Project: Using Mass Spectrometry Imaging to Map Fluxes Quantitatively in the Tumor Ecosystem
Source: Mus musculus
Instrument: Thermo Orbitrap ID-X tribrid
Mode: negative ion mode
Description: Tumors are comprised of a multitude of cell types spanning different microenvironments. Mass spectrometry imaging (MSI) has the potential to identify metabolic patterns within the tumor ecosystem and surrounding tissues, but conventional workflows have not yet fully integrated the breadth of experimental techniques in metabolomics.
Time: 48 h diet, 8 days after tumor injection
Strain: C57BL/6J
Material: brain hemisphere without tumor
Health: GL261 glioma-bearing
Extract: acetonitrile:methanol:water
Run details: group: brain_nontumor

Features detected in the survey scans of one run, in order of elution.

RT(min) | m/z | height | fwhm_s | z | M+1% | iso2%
1.86 | 772.435 | 3.1e4 | 5 | - | - | -
1.86 | 87.045 | 2.6e4 | 7 | - | - | -
1.86 | 134.047 | 2.3e4 | 9 | 1 | 14 | -
1.86 | 131.035 | 2.3e4 | 7 | - | - | -
1.86 | 125.036 | 2.1e4 | 7 | - | - | -
1.86 | 164.002 | 1.8e4 | 7 | - | - | -
1.86 | 187.109 | 1.8e4 | 5 | - | - | -
1.86 | 113.036 | 1.4e4 | 9 | - | - | -
1.86 | 87.008 | 1.3e4 | 5 | - | - | -
1.86 | 159.030 | 1.1e4 | 7 | - | - | -
1.86 | 141.019 | 8.9e3 | 7 | - | - | -
1.86 | 221.030 | 8.3e3 | 9 | - | - | -
1.86 | 131.071 | 7.7e3 | 7 | - | - | -
1.86 | 173.496 | 7.7e3 | 18 | - | - | -
1.86 | 139.004 | 7.6e3 | 5 | - | - | -
1.86 | 143.035 | 7.0e3 | 9 | - | - | -
1.86 | 113.024 | 6.6e3 | 9 | - | - | -
1.86 | 98.025 | 6.5e3 | 9 | - | - | -
1.86 | 137.036 | 5.5e3 | 7 | - | - | -
1.86 | 125.024 | 5.0e3 | 7 | - | - | -
1.86 | 83.014 | 4.8e3 | 5 | - | - | -
1.86 | 173.082 | 4.6e3 | 7 | - | - | -
1.86 | 122.037 | 4.5e3 | 11 | - | - | -
1.86 | 173.045 | 4.4e3 | 7 | - | - | -
1.86 | 175.025 | 4.4e3 | 9 | - | - | -
1.86 | 97.029 | 4.0e3 | 13 | - | - | -
1.86 | 166.051 | 3.7e3 | 11 | - | - | -
1.86 | 175.098 | 3.5e3 | 11 | - | - | -
1.86 | 161.045 | 3.4e3 | 7 | - | - | -
1.86 | 84.009 | 3.1e3 | 5 | - | - | -
1.86 | 127.040 | 2.5e3 | 15 | - | - | -
1.86 | 150.056 | 2.4e3 | 16 | - | - | -
1.86 | 154.087 | 2.3e3 | 18 | - | - | -
1.89 | 483.759 | 3.7e4 | 7 | - | - | -
1.89 | 71.014 | 3.0e4 | 7 | - | - | -
1.89 | 126.905 | 2.9e4 | 24 | - | - | -
1.89 | 181.050 | 2.4e4 | 7 | - | - | -
1.89 | 166.017 | 2.4e4 | 7 | - | - | -
1.89 | 378.241 | 1.5e4 | 5 | - | - | -
1.89 | 481.751 | 1.2e4 | 5 | - | - | -
1.89 | 130.051 | 1.1e4 | 11 | - | - | -
1.89 | 189.004 | 7.6e3 | 9 | - | - | -
1.89 | 77.970 | 6.6e3 | 31 | - | - | -
1.89 | 161.009 | 6.1e3 | 9 | - | - | -
1.89 | 117.019 | 5.7e3 | 7 | - | - | -
1.89 | 191.020 | 5.4e3 | 16 | - | - | -
1.89 | 78.967 | 4.9e3 | 27 | - | - | -
1.89 | 96.985 | 3.6e3 | 30 | - | - | -
1.89 | 131.054 | 2.5e3 | 5 | - | - | -
1.89 | 406.273 | 2.1e3 | 5 | - | - | -
1.89 | 89.044 | 1.9e3 | 7 | - | - | -
1.91 | 187.042 | 2.6e4 | 5 | - | - | -
1.91 | 190.052 | 1.9e4 | 7 | - | - | -
1.91 | 189.049 | 1.2e4 | 5 | - | - | -
1.91 | 88.041 | 8.9e3 | 7 | - | - | -
1.91 | 130.931 | 5.2e3 | 9 | - | - | -
1.91 | 140.986 | 4.1e3 | 15 | - | - | -
1.91 | 222.077 | 4.0e3 | 5 | - | - | -
1.91 | 722.351 | 3.0e3 | 11 | - | - | -
1.91 | 134.895 | 2.2e3 | 13 | - | - | -
1.91 | 708.678 | 2.0e3 | 13 | 3 | 110 | -
1.95 | 168.025 | 2.4e4 | 9 | - | - | -
1.95 | 188.045 | 2.4e4 | 7 | - | - | -
1.95 | 281.099 | 1.5e4 | 9 | - | - | -
1.95 | 137.061 | 7.6e3 | 9 | - | - | -
1.95 | 309.113 | 1.7e3 | 9 | - | - | -
1.98 | 107.053 | 3.8e3 | 15 | - | - | -
1.98 | 126.903 | 3.8e3 | 28 | - | - | -
1.98 | 203.064 | 3.3e3 | 14 | - | - | -
1.98 | 200.061 | 3.2e3 | 22 | - | - | -
1.98 | 106.050 | 2.2e3 | 7 | - | - | -
1.98 | 746.517 | 1.9e3 | 9 | - | - | -
2.01 | 186.046 | 2.7e4 | 7 | - | - | -
2.01 | 201.058 | 7.8e3 | 13 | - | - | -
2.01 | 235.954 | 3.9e3 | 11 | - | - | -
2.04 | 89.027 | 2.5e4 | 7 | - | - | -
2.04 | 89.027 | 1.7e4 | 5 | - | - | -
2.04 | 92.040 | 2.4e3 | 20 | - | - | -
2.04 | 132.929 | 2.1e3 | 20 | - | - | -
2.04 | 174.056 | 2.0e3 | 13 | - | - | -
2.07 | 189.056 | 2.3e4 | 16 | - | - | -
2.07 | 87.009 | 1.6e4 | 7 | - | - | -
2.07 | 193.062 | 9.7e3 | 14 | - | - | -
2.07 | 224.023 | 3.8e3 | 14 | - | - | -
2.07 | 115.021 | 3.2e3 | 18 | - | - | -
2.07 | 190.072 | 2.6e3 | 7 | - | - | -
2.07 | 89.020 | 2.5e3 | 27 | - | - | -
2.10 | 722.688 | 4.4e3 | 24 | - | - | -
2.10 | 89.045 | 3.5e3 | 11 | - | - | -
2.10 | 191.062 | 3.2e3 | 16 | - | - | -
2.10 | 89.003 | 2.9e3 | 16 | - | - | -
2.13 | 188.052 | 1.4e4 | 16 | - | - | -
2.13 | 173.495 | 1.4e4 | 31 | - | - | -
2.13 | 270.977 | 1.2e4 | 16 | - | - | -
2.13 | 113.026 | 1.0e4 | 7 | - | - | -
2.13 | 190.059 | 8.0e3 | 13 | - | - | -
2.13 | 221.013 | 5.2e3 | 13 | - | - | -
2.13 | 273.986 | 4.1e3 | 9 | - | - | -
2.13 | 272.983 | 3.1e3 | 11 | - | - | -
2.13 | 192.998 | 2.6e3 | 16 | - | - | -
2.13 | 74.024 | 2.0e3 | 11 | - | - | -
2.13 | 452.929 | 1.8e3 | 9 | - | - | -
2.16 | 187.049 | 2.3e4 | 14 | - | - | -
2.16 | 112.023 | 1.6e4 | 7 | - | - | -
2.16 | 75.962 | 6.4e3 | 7 | - | - | -
2.16 | 101.024 | 6.2e3 | 13 | - | - | -
2.16 | 288.987 | 2.6e3 | 13 | - | - | -
2.16 | 89.034 | 2.3e3 | 13 | - | - | -
2.16 | 89.005 | 2.2e3 | 14 | - | - | -
2.19 | 135.045 | 2.3e4 | 5 | - | - | -
2.19 | 89.027 | 2.3e4 | 13 | - | - | -
2.19 | 114.030 | 2.0e4 | 9 | - | - | -
2.19 | 182.054 | 1.8e4 | 7 | - | - | -
2.19 | 113.027 | 1.6e4 | 7 | - | - | -
2.19 | 115.033 | 1.4e4 | 7 | - | - | -
2.19 | 89.028 | 1.0e4 | 14 | - | - | -
2.19 | 89.029 | 6.4e3 | 20 | - | - | -
2.19 | 119.050 | 6.4e3 | 11 | - | - | -
2.19 | 111.019 | 6.0e3 | 20 | - | - | -
2.19 | 89.031 | 5.8e3 | 7 | - | - | -
2.19 | 160.062 | 5.7e3 | 11 | - | - | -
2.19 | 85.030 | 5.6e3 | 14 | - | - | -
2.19 | 89.030 | 4.5e3 | 20 | - | - | -
2.19 | 89.004 | 4.4e3 | 22 | - | - | -
2.19 | 89.045 | 4.3e3 | 18 | - | - | -
2.19 | 92.038 | 4.3e3 | 9 | - | - | -
2.19 | 89.031 | 3.4e3 | 16 | - | - | -
2.19 | 192.066 | 3.3e3 | 14 | - | - | -
2.19 | 222.016 | 3.2e3 | 18 | - | - | -
2.19 | 196.028 | 3.1e3 | 13 | - | - | -
2.19 | 223.019 | 2.7e3 | 20 | - | - | -
2.19 | 269.979 | 2.6e3 | 16 | - | - | -
2.19 | 178.018 | 2.6e3 | 11 | - | - | -
2.19 | 348.953 | 2.4e3 | 18 | - | - | -
2.19 | 203.033 | 2.3e3 | 7 | - | - | -
2.19 | 468.239 | 1.7e3 | 26 | - | - | -
2.19 | 88.773 | 1.7e3 | 20 | - | - | -
2.22 | 116.929 | 2.1e4 | 7 | - | - | -
2.22 | 163.040 | 1.4e4 | 11 | - | - | -
2.22 | 154.947 | 1.0e4 | 16 | - | - | -
2.22 | 89.018 | 4.5e3 | 9 | - | - | -
2.22 | 134.037 | 3.8e3 | 7 | - | - | -
2.22 | 107.050 | 2.3e3 | 9 | - | - | -
2.22 | 273.987 | 2.3e3 | 7 | - | - | -
2.22 | 89.017 | 2.1e3 | 36 | - | - | -
2.22 | 821.569 | 2.0e3 | 7 | - | - | -
2.25 | 135.045 | 2.5e4 | 6 | - | - | -
2.25 | 172.958 | 1.1e4 | 13 | - | - | -
2.25 | 191.020 | 8.6e3 | 11 | - | - | -
2.25 | 119.035 | 6.2e3 | 9 | - | - | -
2.25 | 73.030 | 5.9e3 | 7 | - | - | -
2.25 | 130.051 | 3.9e3 | 17 | - | - | -
2.25 | 708.352 | 3.0e3 | 20 | 3 | 81 | -
2.25 | 132.058 | 1.9e3 | 7 | - | - | -
2.28 | 171.024 | 5.4e3 | 9 | - | - | -
2.31 | 169.018 | 1.3e4 | 6 | - | - | -
2.31 | 258.922 | 5.9e3 | 26 | - | - | -
2.31 | 175.025 | 4.8e3 | 11 | - | - | -
2.31 | 396.867 | 1.9e3 | 19 | - | - | -
2.31 | 155.947 | 1.7e3 | 11 | - | - | -
2.34 | 104.044 | 1.4e4 | 22 | - | - | -
2.34 | 128.035 | 9.0e3 | 8 | - | - | -
2.34 | 73.030 | 8.4e3 | 10 | - | - | -
2.34 | 111.009 | 7.4e3 | 19 | 1 | 10 | -
2.34 | 170.021 | 7.1e3 | 10 | - | - | -
2.34 | 336.899 | 6.5e3 | 19 | 1 | 29 | 19
2.34 | 130.931 | 5.2e3 | 15 | - | - | -
2.34 | 78.967 | 4.7e3 | 11 | - | - | -
2.34 | 92.022 | 3.4e3 | 8 | - | - | -
2.34 | 372.971 | 2.8e3 | 22 | - | - | -
2.34 | 474.844 | 2.3e3 | 19 | - | - | -
2.34 | 102.056 | 2.2e3 | 19 | - | - | -
2.34 | 335.903 | 2.2e3 | 13 | - | - | -
2.37 | 154.947 | 1.9e4 | 28 | - | - | -
2.37 | 171.024 | 1.4e4 | 10 | - | - | -
2.37 | 198.954 | 4.0e3 | 21 | - | - | -
2.37 | 93.019 | 3.6e3 | 10 | - | - | -
2.37 | 79.030 | 3.3e3 | 31 | - | - | -
2.37 | 232.925 | 3.2e3 | 22 | - | - | -
2.37 | 132.929 | 3.2e3 | 33 | - | - | -
2.37 | 195.906 | 3.1e3 | 29 | - | - | -
2.37 | 117.056 | 2.7e3 | 28 | - | - | -
2.37 | 106.981 | 2.6e3 | 9 | - | - | -
2.37 | 221.013 | 2.4e3 | 13 | - | - | -
2.37 | 171.030 | 2.3e3 | 11 | - | - | -
2.37 | 414.877 | 2.1e3 | 19 | - | - | -
2.37 | 115.076 | 2.1e3 | 15 | - | - | -
2.37 | 178.051 | 2.0e3 | 13 | - | - | -
2.37 | 194.940 | 1.9e3 | 11 | - | - | -
2.40 | 166.054 | 3.7e4 | 37 | - | - | -
2.40 | 194.906 | 1.9e4 | 74 | - | - | -
2.40 | 172.958 | 1.8e4 | 20 | - | - | -
2.40 | 293.177 | 5.7e3 | 21 | - | - | -
2.40 | 187.025 | 5.6e3 | 11 | - | - | -
2.40 | 95.979 | 5.5e3 | 13 | - | - | -
2.40 | 256.237 | 4.6e3 | 22 | - | - | -
2.40 | 235.954 | 4.4e3 | 15 | - | - | -
2.40 | 276.932 | 3.6e3 | 11 | - | - | -
2.40 | 834.535 | 2.6e3 | 26 | - | - | -
2.40 | 139.051 | 1.7e3 | 11 | - | - | -
2.40 | 292.892 | 1.7e3 | 13 | - | - | -
2.44 | 191.020 | 1.7e4 | 15 | - | - | -
2.44 | 101.025 | 1.3e4 | 24 | 1 | 8 | -
2.44 | 77.970 | 9.1e3 | 21 | - | - | -
2.44 | 272.884 | 4.5e3 | 24 | - | - | -
2.44 | 138.060 | 4.4e3 | 9 | - | - | -
2.44 | 98.025 | 3.1e3 | 15 | - | - | -
2.44 | 99.020 | 3.0e3 | 33 | - | - | -
2.44 | 325.968 | 2.9e3 | 11 | - | - | -
2.44 | 255.089 | 2.4e3 | 9 | - | - | -
2.44 | 100.986 | 2.3e3 | 22 | - | - | -
2.44 | 105.047 | 2.2e3 | 22 | - | - | -
2.47 | 153.998 | 8.9e3 | 15 | - | - | -
2.47 | 106.981 | 8.6e3 | 13 | - | - | -
2.47 | 153.006 | 7.8e3 | 15 | - | - | -
2.47 | 93.019 | 5.1e3 | 39 | - | - | -
2.47 | 96.985 | 3.5e3 | 15 | - | - | -
2.47 | 96.970 | 2.0e3 | 31 | - | - | -
2.47 | 153.002 | 1.9e3 | 9 | - | - | -
2.50 | 87.045 | 5.7e3 | 15 | - | - | -
2.50 | 94.983 | 5.6e3 | 9 | - | - | -
2.50 | 80.965 | 3.5e3 | 13 | - | - | -
2.53 | 119.035 | 1.3e4 | 19 | - | - | -
2.53 | 111.009 | 9.0e3 | 15 | - | - | -
2.53 | 447.044 | 2.0e3 | 9 | - | - | -
2.56 | 112.052 | 1.6e4 | 22 | - | - | -
2.56 | 83.025 | 1.3e4 | 27 | - | - | -
2.56 | 121.041 | 5.8e3 | 38 | - | - | -
2.56 | 88.041 | 5.3e3 | 24 | - | - | -
2.56 | 161.046 | 4.8e3 | 16 | - | - | -
2.56 | 477.177 | 2.7e3 | 18 | - | - | -
2.56 | 159.030 | 2.6e3 | 14 | - | - | -
2.56 | 526.019 | 2.6e3 | 21 | 1 | 44 | -
2.56 | 129.056 | 2.5e3 | 22 | - | - | -
2.56 | 154.007 | 1.9e3 | 15 | - | - | -
2.56 | 835.537 | 1.9e3 | 37 | - | - | -
2.56 | 159.066 | 1.8e3 | 21 | - | - | -
2.59 | 126.905 | 2.6e4 | 54 | - | - | -
2.59 | 537.199 | 1.4e4 | 5 | - | - | -
2.59 | 543.220 | 1.2e4 | 18 | - | - | -
2.59 | 75.009 | 6.9e3 | 24 | - | - | -
2.59 | 103.038 | 6.0e3 | 7 | - | - | -
2.59 | 179.059 | 5.9e3 | 16 | - | - | -
2.59 | 199.025 | 5.9e3 | 14 | - | - | -
2.59 | 359.125 | 5.2e3 | 20 | - | - | -
2.59 | 334.103 | 4.1e3 | 18 | - | - | -
2.59 | 96.985 | 3.7e3 | 16 | - | - | -
2.59 | 722.355 | 3.7e3 | 35 | - | - | -
2.59 | 134.058 | 3.6e3 | 20 | - | - | -
2.59 | 560.184 | 3.4e3 | 18 | - | - | -
2.59 | 102.056 | 3.3e3 | 35 | - | - | -
2.59 | 115.076 | 3.0e3 | 50 | - | - | -
2.59 | 138.054 | 2.7e3 | 16 | - | - | -
2.59 | 304.064 | 2.3e3 | 11 | - | - | -
2.59 | 326.056 | 2.3e3 | 23 | - | - | -
2.59 | 134.032 | 2.0e3 | 16 | - | - | -
2.59 | 154.087 | 2.0e3 | 86 | - | - | -
2.62 | 134.043 | 3.2e4 | 11 | - | - | -
2.62 | 540.212 | 1.8e4 | 14 | - | - | -
2.62 | 107.035 | 1.2e4 | 16 | - | - | -
2.62 | 157.123 | 1.0e4 | 35 | - | - | -
2.62 | 173.495 | 9.2e3 | 14 | - | - | -
2.62 | 448.042 | 8.0e3 | 16 | 1 | 22 | 20
2.62 | 116.035 | 7.5e3 | 14 | - | - | -
2.62 | 134.042 | 7.5e3 | 14 | - | - | -
2.62 | 78.959 | 6.8e3 | 28 | - | - | -
2.62 | 92.022 | 6.6e3 | 29 | - | - | -
2.62 | 134.042 | 4.1e3 | 20 | - | - | -
2.62 | 146.046 | 3.0e3 | 27 | - | - | -
2.62 | 115.040 | 2.6e3 | 29 | - | - | -
2.62 | 83.014 | 2.3e3 | 26 | - | - | -
2.65 | 271.107 | 3.3e4 | 12 | 1 | 23 | 16
2.65 | 539.205 | 2.5e4 | 16 | - | - | -
2.65 | 536.198 | 2.1e4 | 14 | - | - | -
2.65 | 537.203 | 1.8e4 | 14 | - | - | -
2.65 | 128.035 | 1.8e4 | 18 | - | - | -
2.65 | 541.214 | 1.6e4 | 9 | - | - | -
2.65 | 317.112 | 1.5e4 | 16 | 1 | 32 | 28
2.65 | 329.086 | 1.2e4 | 14 | 1 | 23 | 14
2.65 | 135.048 | 1.2e4 | 7 | - | - | -
2.65 | 99.009 | 1.2e4 | 29 | - | - | -
2.65 | 77.970 | 1.1e4 | 14 | - | - | -
2.65 | 270.103 | 1.1e4 | 12 | - | - | -
2.65 | 288.072 | 8.9e3 | 21 | 1 | 27 | 17
2.65 | 269.100 | 7.9e3 | 14 | - | - | -
2.65 | 78.967 | 7.6e3 | 42 | - | - | -
2.65 | 544.226 | 7.4e3 | 14 | - | - | -
2.65 | 541.170 | 7.3e3 | 14 | 1 | 40 | 29
2.65 | 133.051 | 7.0e3 | 16 | - | - | -
2.65 | 545.229 | 6.2e3 | 11 | 1 | 57 | 20
2.65 | 331.128 | 5.8e3 | 16 | - | - | -
2.65 | 546.192 | 5.5e3 | 12 | - | - | -
2.65 | 155.002 | 5.2e3 | 18 | - | - | -
2.65 | 315.105 | 5.0e3 | 14 | - | - | -
2.65 | 274.117 | 4.7e3 | 7 | - | - | -
2.65 | 161.009 | 4.4e3 | 12 | - | - | -
2.65 | 74.991 | 4.3e3 | 16 | - | - | -
2.65 | 197.043 | 4.3e3 | 11 | - | - | -
2.65 | 131.045 | 3.8e3 | 18 | - | - | -
2.65 | 409.052 | 3.2e3 | 22 | - | - | -
2.65 | 466.122 | 2.8e3 | 12 | - | - | -
2.65 | 116.934 | 2.8e3 | 12 | - | - | -
2.65 | 477.180 | 2.8e3 | 14 | - | - | -
2.65 | 453.058 | 2.8e3 | 16 | 1 | 44 | -
2.65 | 452.055 | 2.8e3 | 18 | - | - | -
2.65 | 177.034 | 2.7e3 | 23 | - | - | -
2.65 | 162.982 | 2.7e3 | 24 | - | - | -
2.65 | 94.032 | 2.6e3 | 12 | - | - | -
2.65 | 87.004 | 2.5e3 | 29 | - | - | -
2.65 | 549.202 | 2.4e3 | 14 | 1 | 53 | -
2.65 | 221.155 | 1.7e3 | 29 | - | - | -
2.65 | 141.019 | 1.7e3 | 27 | - | - | -
2.65 | 642.173 | 1.7e3 | 11 | - | - | -
2.68 | 326.111 | 1.6e4 | 16 | 1 | 21 | 14
2.68 | 542.219 | 1.0e4 | 12 | - | - | -
2.68 | 155.010 | 8.1e3 | 7 | - | - | -
2.68 | 129.039 | 7.6e3 | 14 | - | - | -
2.68 | 175.025 | 7.5e3 | 12 | - | - | -
2.68 | 404.035 | 7.1e3 | 18 | - | - | -
2.68 | 541.175 | 5.5e3 | 16 | 1 | 53 | -
2.68 | 147.030 | 4.9e3 | 12 | - | - | -
2.68 | 547.195 | 4.5e3 | 11 | - | - | -
2.68 | 316.109 | 4.4e3 | 16 | - | - | -
2.68 | 132.049 | 4.3e3 | 9 | - | - | -
2.68 | 357.090 | 4.2e3 | 14 | - | - | -
2.68 | 140.986 | 4.1e3 | 24 | - | - | -
2.68 | 114.936 | 4.0e3 | 48 | - | - | -
2.68 | 143.108 | 4.0e3 | 70 | - | - | -
2.68 | 110.046 | 3.9e3 | 14 | - | - | -
2.68 | 302.067 | 3.8e3 | 14 | - | - | -
2.68 | 555.171 | 3.4e3 | 16 | - | - | -
2.68 | 173.009 | 3.3e3 | 23 | - | - | -
2.68 | 130.087 | 3.3e3 | 22 | - | - | -
2.68 | 74.025 | 3.1e3 | 18 | - | - | -
2.68 | 540.178 | 3.0e3 | 9 | - | - | -
2.68 | 548.198 | 2.8e3 | 12 | - | - | -
2.68 | 134.054 | 2.7e3 | 20 | - | - | -
2.68 | 332.131 | 2.6e3 | 12 | - | - | -
2.68 | 329.121 | 2.3e3 | 20 | - | - | -
2.68 | 158.020 | 2.3e3 | 7 | - | - | -
2.68 | 134.057 | 2.2e3 | 20 | - | - | -
2.68 | 708.677 | 2.1e3 | 18 | - | - | -
2.68 | 330.125 | 2.1e3 | 14 | - | - | -
2.68 | 559.184 | 2.0e3 | 14 | - | - | -
2.68 | 447.046 | 2.0e3 | 14 | - | - | -
2.68 | 320.122 | 1.9e3 | 11 | - | - | -
2.71 | 156.013 | 7.9e3 | 14 | - | - | -
2.71 | 448.043 | 6.2e3 | 13 | - | - | -
2.71 | 133.051 | 6.2e3 | 29 | - | - | -
2.71 | 157.017 | 5.4e3 | 11 | - | - | -
2.71 | 130.931 | 5.4e3 | 31 | - | - | -
2.71 | 723.023 | 5.2e3 | 9 | - | - | -
2.71 | 134.040 | 3.2e3 | 14 | - | - | -
2.71 | 545.189 | 2.8e3 | 12 | - | - | -
2.71 | 294.994 | 2.0e3 | 31 | - | - | -
2.71 | 237.008 | 1.7e3 | 37 | - | - | -
2.74 | 124.991 | 2.7e4 | 11 | - | - | -
2.74 | 88.041 | 5.2e3 | 9 | - | - | -
2.74 | 293.089 | 3.5e3 | 23 | - | - | -
2.74 | 166.052 | 3.1e3 | 28 | - | - | -
2.74 | 197.040 | 3.0e3 | 22 | - | - | -
2.74 | 453.060 | 2.8e3 | 11 | - | - | -
2.74 | 723.357 | 2.7e3 | 9 | - | - | -
2.74 | 151.040 | 2.1e3 | 22 | - | - | -
2.74 | 402.156 | 1.8e3 | 14 | - | - | -
2.74 | 255.228 | 1.7e3 | 9 | - | - | -
2.77 | 112.052 | 3.6e4 | 11 | - | - | -
2.77 | 129.039 | 2.9e4 | 5 | - | - | -
2.77 | 131.045 | 2.0e4 | 7 | - | - | -
2.77 | 132.049 | 1.6e4 | 5 | - | - | -
2.77 | 130.042 | 1.6e4 | 7 | - | - | -
2.77 | 154.947 | 1.5e4 | 28 | - | - | -
2.77 | 79.957 | 8.9e3 | 7 | - | - | -
2.77 | 131.035 | 5.0e3 | 14 | 1 | 17 | -
2.77 | 400.149 | 3.2e3 | 16 | - | - | -
2.77 | 372.971 | 3.2e3 | 14 | - | - | -
2.77 | 395.133 | 2.8e3 | 13 | - | - | -
2.77 | 178.051 | 2.7e3 | 31 | - | - | -
2.77 | 116.934 | 2.4e3 | 9 | - | - | -
2.77 | 255.032 | 1.7e3 | 11 | - | - | -
2.77 | 405.167 | 1.7e3 | 11 | - | - | -
2.80 | 145.014 | 3.6e3 | 22 | - | - | -
2.80 | 161.046 | 3.4e3 | 17 | - | - | -
2.80 | 392.089 | 3.0e3 | 7 | - | - | -
2.80 | 399.146 | 2.3e3 | 14 | - | - | -
2.80 | 398.142 | 2.0e3 | 16 | - | - | -
2.80 | 482.257 | 1.9e3 | 17 | - | - | -
2.83 | 100.053 | 7.3e3 | 7 | - | - | -
2.83 | 81.953 | 4.1e3 | 21 | - | - | -
2.83 | 344.036 | 2.7e3 | 16 | - | - | -
2.83 | 96.009 | 2.5e3 | 50 | - | - | -
2.83 | 122.976 | 2.2e3 | 19 | - | - | -
2.83 | 336.079 | 1.9e3 | 17 | - | - | -
2.83 | 396.136 | 1.8e3 | 16 | - | - | -
2.83 | 397.139 | 1.7e3 | 16 | - | - | -
2.86 | 91.040 | 5.7e3 | 15 | - | - | -
2.86 | 125.991 | 3.1e3 | 19 | - | - | -
2.86 | 94.050 | 3.1e3 | 6 | - | - | -
2.86 | 113.055 | 2.1e3 | 15 | - | - | -
2.86 | 93.009 | 1.8e3 | 31 | - | - | -
